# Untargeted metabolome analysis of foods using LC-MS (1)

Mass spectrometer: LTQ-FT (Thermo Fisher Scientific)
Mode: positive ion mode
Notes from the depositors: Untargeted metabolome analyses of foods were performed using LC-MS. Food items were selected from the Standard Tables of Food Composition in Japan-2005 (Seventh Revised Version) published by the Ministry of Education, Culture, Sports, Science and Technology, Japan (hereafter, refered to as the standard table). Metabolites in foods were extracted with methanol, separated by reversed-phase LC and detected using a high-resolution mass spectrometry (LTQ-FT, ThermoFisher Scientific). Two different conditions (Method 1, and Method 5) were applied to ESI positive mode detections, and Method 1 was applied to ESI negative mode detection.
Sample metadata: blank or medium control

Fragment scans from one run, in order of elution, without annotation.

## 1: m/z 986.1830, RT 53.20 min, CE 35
strong (>30%): 965.8785
medium (5-30%): 786.8152 982.0450 967.6388

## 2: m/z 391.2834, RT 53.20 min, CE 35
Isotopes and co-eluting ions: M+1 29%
strong (>30%): 149.8752 185.1387
medium (5-30%): 374.1573 350.9581 369.1889 211.1984 167.8419

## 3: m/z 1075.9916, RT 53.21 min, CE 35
strong (>30%): 915.7108

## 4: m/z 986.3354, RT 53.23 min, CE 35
strong (>30%): 628.5469
medium (5-30%): 822.4327

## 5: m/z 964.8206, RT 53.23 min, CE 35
strong (>30%): 548.3201 947.6802 837.4041 294.8700
medium (5-30%): 627.3822

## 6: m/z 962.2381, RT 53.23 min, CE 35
strong (>30%): 279.9850 518.2172

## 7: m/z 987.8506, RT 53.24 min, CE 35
strong (>30%): 882.5911 577.6402

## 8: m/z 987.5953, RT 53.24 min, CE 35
strong (>30%): 682.5599
medium (5-30%): 755.5467

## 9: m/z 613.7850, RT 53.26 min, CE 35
strong (>30%): 557.2923
medium (5-30%): 569.2645

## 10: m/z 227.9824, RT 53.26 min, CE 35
strong (>30%): 186.9293
medium (5-30%): 209.1275
weak (<5%): 210.0990 170.1302

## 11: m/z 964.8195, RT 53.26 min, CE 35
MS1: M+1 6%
strong (>30%): 946.9553

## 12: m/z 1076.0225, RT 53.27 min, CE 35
strong (>30%): 781.7721

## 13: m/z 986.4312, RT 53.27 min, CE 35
strong (>30%): 911.6659 931.6007 930.4285 744.5049 792.5465

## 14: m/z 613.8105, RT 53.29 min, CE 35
strong (>30%): 488.3608

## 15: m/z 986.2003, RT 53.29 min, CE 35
strong (>30%): 957.5320 958.8572
medium (5-30%): 969.0157

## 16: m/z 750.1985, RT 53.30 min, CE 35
strong (>30%): 745.4284 733.1837
medium (5-30%): 646.8810 714.3004 597.8290

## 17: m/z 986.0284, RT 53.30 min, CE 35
strong (>30%): 632.4860 844.5143 742.8465
medium (5-30%): 638.7087 968.5186 442.1096

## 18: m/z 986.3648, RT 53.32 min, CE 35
strong (>30%): 965.6001 956.9963
medium (5-30%): 969.8229 811.8042 973.4563 967.7126 931.7427 626.6069
weak (<5%): 628.5457 900.0170

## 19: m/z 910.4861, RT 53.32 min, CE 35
strong (>30%): 840.3817 872.9870
medium (5-30%): 364.5586

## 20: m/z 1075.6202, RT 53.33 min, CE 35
strong (>30%): 954.9720

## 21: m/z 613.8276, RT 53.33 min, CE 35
strong (>30%): 543.1370 595.9312 353.1252 369.8320

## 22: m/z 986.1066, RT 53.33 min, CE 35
strong (>30%): 863.9188
medium (5-30%): 810.7526

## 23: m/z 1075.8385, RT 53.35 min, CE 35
strong (>30%): 1056.5675 775.6376
medium (5-30%): 758.8889 786.1084 947.3607 994.5924

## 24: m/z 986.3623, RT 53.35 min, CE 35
strong (>30%): 742.2908 963.4052 896.8528 730.5900 640.9635 420.8584 939.7125
medium (5-30%): 926.8318 637.0565 967.7266

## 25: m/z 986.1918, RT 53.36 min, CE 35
strong (>30%): 962.9341 695.9996
medium (5-30%): 966.9816 441.3880 812.4271
weak (<5%): 556.1843

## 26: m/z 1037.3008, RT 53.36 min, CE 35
strong (>30%): 983.4022

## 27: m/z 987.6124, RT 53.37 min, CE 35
strong (>30%): 970.5999

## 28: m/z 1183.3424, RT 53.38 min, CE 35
strong (>30%): 385.7500 1094.9070 978.8341

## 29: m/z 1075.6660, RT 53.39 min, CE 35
strong (>30%): 1045.9841

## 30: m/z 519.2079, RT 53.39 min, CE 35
strong (>30%): 500.9641
medium (5-30%): 501.6068 509.8515 323.0533
